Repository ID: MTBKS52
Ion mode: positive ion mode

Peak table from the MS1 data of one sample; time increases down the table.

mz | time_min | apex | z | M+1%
647.645 | 15.87 | 1.9e1 | - | -
659.629 | 15.87 | 1.4e1 | - | -
573.398 | 15.87 | 1.4e1 | - | -
616.583 | 15.88 | 3.7e1 | - | -
596.619 | 15.88 | 3.1e1 | - | -
565.548 | 15.88 | 2.9e1 | - | -
539.541 | 15.88 | 2.8e1 | - | -
674.662 | 15.88 | 2.3e1 | - | -
621.439 | 15.88 | 1.9e1 | - | -
562.539 | 15.89 | 4.6e1 | - | -
586.537 | 15.89 | 2.5e1 | - | -
648.640 | 15.90 | 4.0e1 | - | -
526.536 | 15.90 | 2.7e1 | - | -
600.544 | 15.90 | 2.6e1 | - | -
555.581 | 15.90 | 2.0e1 | - | -
680.688 | 15.90 | 2.0e1 | - | -
541.563 | 15.90 | 1.9e1 | - | -
436.377 | 15.90 | 1.3e1 | - | -
658.629 | 15.91 | 2.7e1 | - | -
154.990 | 15.91 | 2.4e1 | - | -
672.639 | 15.91 | 2.3e1 | - | -
494.807 | 15.91 | 2.2e1 | - | -
508.481 | 15.91 | 3.4e1 | - | -
579.567 | 15.91 | 3.2e1 | - | -
565.557 | 15.91 | 3.0e1 | - | -
110.519 | 15.91 | 2.4e1 | - | -
656.609 | 15.91 | 2.2e1 | - | -
651.657 | 15.91 | 2.1e1 | - | -
215.130 | 15.91 | 2.0e1 | - | -
304.896 | 15.91 | 1.8e1 | - | -
689.673 | 15.91 | 1.6e1 | - | -
170.100 | 15.91 | 1.3e1 | - | -
510.504 | 15.92 | 3.4e1 | - | -
623.651 | 15.92 | 2.3e1 | - | -
633.622 | 15.92 | 2.2e1 | - | -
518.471 | 15.92 | 1.7e1 | - | -
303.886 | 15.92 | 1.1e1 | - | -
624.645 | 15.93 | 3.9e1 | - | -
142.966 | 15.93 | 3.0e1 | - | -
664.673 | 15.93 | 2.7e1 | - | -
569.595 | 15.93 | 2.6e1 | - | -
572.531 | 15.93 | 2.3e1 | - | -
122.965 | 15.93 | 2.1e1 | - | -
927.227 | 15.93 | 1.5e1 | - | -
677.677 | 15.93 | 1.3e1 | - | -
167.992 | 15.93 | 1.2e1 | - | -
634.625 | 15.94 | 4.3e1 | - | -
540.555 | 15.94 | 4.2e1 | - | -
186.980 | 15.94 | 4.2e1 | - | -
520.481 | 15.94 | 3.1e1 | - | -
616.568 | 15.94 | 3.1e1 | - | -
684.643 | 15.94 | 2.2e1 | - | -
568.576 | 15.95 | 4.5e1 | - | -
534.500 | 15.95 | 3.5e1 | - | -
145.960 | 15.95 | 3.4e1 | - | -
593.584 | 15.95 | 2.9e1 | - | -
688.678 | 15.95 | 2.6e1 | - | -
551.531 | 15.95 | 2.3e1 | - | -
101.509 | 15.95 | 2.1e1 | - | -
110.522 | 15.95 | 2.0e1 | - | -
589.552 | 15.95 | 1.9e1 | - | -
547.498 | 15.95 | 1.3e1 | - | -
610.622 | 15.96 | 4.8e1 | - | -
662.669 | 15.96 | 3.3e1 | - | -
158.968 | 15.96 | 3.2e1 | - | -
145.957 | 15.96 | 3.1e1 | - | -
525.523 | 15.96 | 2.7e1 | - | -
676.686 | 15.96 | 2.2e1 | - | -
149.025 | 15.96 | 9.8e0 | - | -
100.962 | 15.96 | 9.1e0 | - | -
548.526 | 15.97 | 3.6e1 | - | -
140.963 | 15.97 | 2.4e1 | - | -
637.659 | 15.97 | 1.7e1 | - | -
597.618 | 15.97 | 1.7e1 | - | -
186.153 | 15.97 | 1.4e1 | - | -
573.532 | 15.97 | 1.3e1 | - | -
570.593 | 15.97 | 1.2e1 | - | -
524.399 | 15.97 | 1.1e1 | - | -
300.901 | 15.97 | 1.1e1 | - | -
588.554 | 15.97 | 3.7e1 | - | -
526.525 | 15.97 | 3.1e1 | - | -
542.562 | 15.97 | 2.0e1 | - | -
450.387 | 15.97 | 1.2e1 | - | -
514.536 | 15.97 | 1.2e1 | - | -
102.093 | 15.97 | 9.1e0 | - | -
608.605 | 15.98 | 4.9e1 | - | -
618.595 | 15.98 | 4.7e1 | 1 | 58
644.596 | 15.98 | 2.8e1 | - | -
436.359 | 15.98 | 2.2e1 | - | -
670.630 | 15.98 | 1.8e1 | - | -
105.955 | 15.98 | 1.1e1 | - | -
215.131 | 15.99 | 1.9e1 | - | -
541.545 | 15.99 | 1.9e1 | - | -
443.337 | 15.99 | 1.7e1 | - | -
470.478 | 15.99 | 1.6e1 | - | -
572.510 | 15.99 | 1.5e1 | - | -
101.009 | 15.99 | 1.4e1 | - | -
551.539 | 16.00 | 2.2e1 | - | -
689.687 | 16.00 | 1.6e1 | - | -
170.984 | 16.00 | 1.4e1 | - | -
558.507 | 16.00 | 1.4e1 | - | -
602.560 | 16.01 | 4.4e1 | - | -
586.538 | 16.01 | 3.1e1 | - | -
577.560 | 16.01 | 3.0e1 | - | -
508.490 | 16.01 | 2.5e1 | - | -
338.339 | 16.01 | 2.4e1 | - | -
304.903 | 16.01 | 2.1e1 | - | -
215.126 | 16.01 | 2.0e1 | - | -
480.452 | 16.01 | 1.7e1 | - | -
393.223 | 16.01 | 1.3e1 | - | -
559.387 | 16.01 | 1.3e1 | - | -
544.483 | 16.01 | 1.2e1 | - | -
492.453 | 16.01 | 9.1e0 | - | -
636.648 | 16.02 | 3.9e1 | - | -
648.633 | 16.02 | 3.9e1 | - | -
532.488 | 16.02 | 2.4e1 | - | -
137.965 | 16.02 | 1.8e1 | - | -
518.467 | 16.02 | 1.5e1 | - | -
536.520 | 16.02 | 4.7e1 | - | -
614.565 | 16.02 | 3.0e1 | - | -
591.564 | 16.02 | 2.8e1 | - | -
383.283 | 16.02 | 2.3e1 | - | -
506.468 | 16.02 | 1.9e1 | - | -
698.678 | 16.02 | 1.3e1 | - | -
701.680 | 16.02 | 1.3e1 | - | -
630.596 | 16.03 | 4.0e1 | - | -
635.636 | 16.03 | 2.7e1 | - | -
563.531 | 16.03 | 2.5e1 | - | -
660.652 | 16.03 | 2.5e1 | - | -
651.676 | 16.03 | 2.0e1 | - | -
583.597 | 16.03 | 1.8e1 | - | -
258.888 | 16.03 | 1.7e1 | - | -
112.092 | 16.03 | 1.6e1 | - | -
622.626 | 16.04 | 4.6e1 | - | -
453.779 | 16.04 | 3.7e1 | - | -
522.509 | 16.04 | 3.7e1 | - | -
636.637 | 16.04 | 3.6e1 | - | -
146.979 | 16.04 | 3.5e1 | - | -
672.646 | 16.04 | 1.7e1 | - | -
398.292 | 16.04 | 1.3e1 | - | -
643.606 | 16.04 | 1.3e1 | - | -
668.695 | 16.04 | 1.0e1 | - | -
616.582 | 16.05 | 4.1e1 | - | -
427.302 | 16.05 | 2.6e1 | - | -
688.674 | 16.05 | 2.4e1 | - | -
645.632 | 16.05 | 2.1e1 | - | -
511.508 | 16.05 | 1.5e1 | - | -
115.966 | 16.05 | 1.5e1 | - | -
242.889 | 16.05 | 1.2e1 | - | -
660.642 | 16.06 | 3.2e1 | - | -
527.538 | 16.06 | 2.6e1 | - | -
555.565 | 16.06 | 2.1e1 | - | -
406.332 | 16.06 | 1.6e1 | - | -
663.656 | 16.06 | 1.6e1 | - | -
136.024 | 16.06 | 1.4e1 | - | -
693.725 | 16.06 | 1.1e1 | - | -
687.677 | 16.06 | 1.0e1 | - | -
607.601 | 16.07 | 3.0e1 | - | -
546.508 | 16.07 | 2.7e1 | - | -
658.634 | 16.07 | 2.6e1 | - | -
529.378 | 16.07 | 2.1e1 | - | -
603.574 | 16.07 | 2.0e1 | - | -
109.522 | 16.07 | 1.5e1 | - | -
472.484 | 16.07 | 1.3e1 | - | -
677.671 | 16.07 | 1.2e1 | - | -
548.519 | 16.08 | 3.4e1 | - | -
596.611 | 16.08 | 3.2e1 | 1 | 48
229.141 | 16.08 | 2.5e1 | - | -
623.642 | 16.08 | 1.8e1 | - | -
170.991 | 16.08 | 1.3e1 | - | -
536.513 | 16.08 | 4.1e1 | - | -
650.653 | 16.08 | 3.2e1 | - | -
642.605 | 16.08 | 2.2e1 | - | -
680.695 | 16.08 | 2.2e1 | - | -
598.624 | 16.08 | 1.6e1 | - | -
626.554 | 16.08 | 1.5e1 | - | -
513.520 | 16.08 | 1.4e1 | - | -
716.207 | 16.08 | 9.1e0 | - | -
604.577 | 16.09 | 4.9e1 | - | -
608.615 | 16.09 | 4.5e1 | - | -
616.593 | 16.09 | 3.0e1 | - | -
170.096 | 16.09 | 1.7e1 | - | -
109.023 | 16.09 | 1.1e1 | - | -
540.543 | 16.10 | 3.8e1 | - | -
508.488 | 16.10 | 2.7e1 | - | -
165.993 | 16.10 | 2.1e1 | - | -
692.716 | 16.10 | 2.0e1 | - | -
589.555 | 16.10 | 1.7e1 | - | -
468.455 | 16.10 | 1.6e1 | - | -
615.572 | 16.10 | 1.2e1 | - | -
601.554 | 16.10 | 1.2e1 | - | -
573.779 | 16.10 | 1.1e1 | - | -
536.520 | 16.11 | 3.6e1 | - | -
526.526 | 16.11 | 3.2e1 | - | -
498.505 | 16.11 | 2.9e1 | - | -
142.963 | 16.11 | 2.6e1 | - | -
287.891 | 16.11 | 2.5e1 | - | -
215.122 | 16.11 | 2.1e1 | - | -
482.464 | 16.11 | 1.7e1 | - | -
443.325 | 16.11 | 1.3e1 | - | -
